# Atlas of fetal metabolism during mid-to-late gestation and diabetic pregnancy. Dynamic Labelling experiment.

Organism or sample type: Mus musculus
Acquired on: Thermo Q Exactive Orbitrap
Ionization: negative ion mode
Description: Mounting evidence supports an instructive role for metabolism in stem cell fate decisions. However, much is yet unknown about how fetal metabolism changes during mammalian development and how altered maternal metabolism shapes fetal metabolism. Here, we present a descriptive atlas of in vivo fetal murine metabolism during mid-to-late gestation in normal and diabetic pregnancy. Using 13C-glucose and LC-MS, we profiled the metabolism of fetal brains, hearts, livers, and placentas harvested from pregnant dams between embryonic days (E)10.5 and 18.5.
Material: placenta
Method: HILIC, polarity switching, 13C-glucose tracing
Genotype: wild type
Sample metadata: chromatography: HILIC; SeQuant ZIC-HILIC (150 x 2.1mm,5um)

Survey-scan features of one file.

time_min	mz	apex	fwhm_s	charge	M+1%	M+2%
9.47	565.0823	8.5e4	16	-	-	-
9.47	603.9634	7.8e4	23	-	-	-
9.47	453.0189	7.6e4	16	-	-	-
9.47	449.0322	6.0e4	19	-	-	-
9.47	182.0116	5.7e4	26	-	-	-
9.47	346.9464	5.3e4	29	-	-	-
9.47	506.0368	4.5e4	16	-	-	-
9.47	723.9217	4.5e4	23	-	-	-
9.47	270.0282	4.5e4	32	-	-	-
9.47	73.9136	4.3e4	16	-	-	-
9.47	389.9567	3.8e4	19	-	-	-
9.47	439.0948	3.3e4	13	-	-	-
9.47	226.0016	3.2e4	16	-	-	-
9.47	580.0769	3.0e4	19	-	-	-
9.47	263.4745	2.5e4	13	-	-	-
9.47	281.2478	2.3e4	216	-	-	-
9.47	426.9122	2.0e4	23	-	-	-
9.47	785.1707	1.8e4	23	-	-	-
9.47	224.0224	1.7e4	19	-	-	-
9.52	685.0043	1.9e5	22	1	18	-
9.52	289.1145	1.8e5	19	-	-	-
9.52	240.5463	9.8e4	22	-	-	-
9.52	111.0185	9.2e4	26	-	-	-
9.52	543.9425	9.1e4	19	-	-	-
9.52	503.1600	8.9e4	26	-	-	-
9.52	522.0398	7.3e4	22	-	-	-
9.52	203.1025	5.3e4	16	-	-	-
9.52	641.9189	5.1e4	19	-	-	-
9.52	351.0362	5.0e4	26	-	-	-
9.52	182.9956	4.8e4	32	-	-	-
9.52	154.9807	4.4e4	22	-	-	-
9.52	271.1040	4.1e4	16	-	-	-
9.52	126.4975	4.0e4	19	-	-	-
9.52	989.0948	3.7e4	13	-	-	-
9.52	124.0108	3.6e4	19	-	-	-
9.52	585.5994	3.3e4	13	-	-	-
9.52	591.0423	3.3e4	19	-	-	-
9.52	306.9389	3.3e4	36	-	-	-
9.52	717.0741	3.2e4	16	-	-	-
9.52	687.1945	3.2e4	23	-	-	-
9.52	545.1704	3.2e4	19	-	-	-
9.52	735.9904	3.1e4	13	-	-	-
9.52	238.0063	3.0e4	23	-	-	-
9.52	468.9305	2.9e4	23	-	-	-
9.52	667.9012	2.8e4	16	-	-	-
9.52	256.9516	2.8e4	26	-	-	-
9.52	158.9182	2.8e4	13	-	-	-
9.52	272.0880	2.3e4	40	-	-	-
9.52	590.0385	2.1e4	13	-	-	-
9.52	690.9695	2.0e4	13	-	-	-
9.52	241.2162	1.9e4	39	-	-	-
9.52	100.0390	1.8e4	179	-	-	-
9.52	185.1170	1.5e4	32	-	-	-
9.52	269.2113	1.4e4	19	-	-	-
9.58	549.9507	1.5e5	19	-	-	-
9.58	565.9534	1.4e5	19	-	-	-
9.58	647.9276	1.2e5	26	1	17	-
9.58	564.9995	1.1e5	19	-	-	-
9.58	79.9556	9.8e4	26	-	-	-
9.58	106.9794	7.9e4	26	-	-	-
9.58	504.0823	7.7e4	22	-	-	-
9.58	323.0274	7.4e4	23	-	-	-
9.58	565.0089	7.4e4	23	-	-	-
9.58	645.9193	7.2e4	23	-	-	-
9.58	583.9639	7.2e4	19	-	-	-
9.58	78.9552	6.4e4	26	-	-	-
9.58	513.9723	5.4e4	22	-	-	-
9.58	869.0439	5.0e4	13	-	-	-
9.58	609.9602	4.4e4	19	-	-	-
9.58	141.2624	4.2e4	16	-	-	-
9.58	426.0625	4.2e4	13	-	-	-
9.58	125.0053	4.0e4	16	-	-	-
9.58	668.9872	4.0e4	19	-	-	-
9.58	739.0552	3.5e4	19	-	-	-
9.58	603.0015	3.4e4	16	-	-	-
9.58	125.8989	3.0e4	27	-	-	-
9.58	329.0202	2.8e4	16	-	-	-
9.58	383.9990	2.6e4	13	-	-	-
9.58	385.6048	2.6e4	13	-	-	-
9.58	663.9013	2.6e4	16	-	-	-
9.58	587.9350	2.3e4	16	-	-	-
9.58	547.9424	2.2e4	19	-	-	-
9.58	84.0077	2.1e4	153	-	-	-
9.58	172.9913	1.6e4	37	-	-	-
9.58	213.0768	1.6e4	365	-	-	-
9.63	772.2162	1.1e5	19	1	31	-
9.63	669.0198	8.4e4	19	-	-	-
9.63	643.0229	7.9e4	19	-	-	-
9.63	706.9857	5.4e4	22	-	-	-
9.63	609.0092	4.9e4	19	-	-	-
9.63	593.0474	3.7e4	16	-	-	-
9.63	669.9084	3.6e4	26	-	-	-
9.63	481.0482	3.2e4	16	-	-	-
9.63	246.9910	2.5e4	26	-	-	-
9.63	704.9786	2.4e4	16	-	-	-
9.63	135.0490	2.1e4	36	-	-	-
9.63	460.0264	1.9e4	13	-	-	-
9.63	215.0661	1.7e4	19	-	-	-
9.63	187.0964	1.7e4	356	-	-	-
9.63	132.8664	1.6e4	34	-	-	-
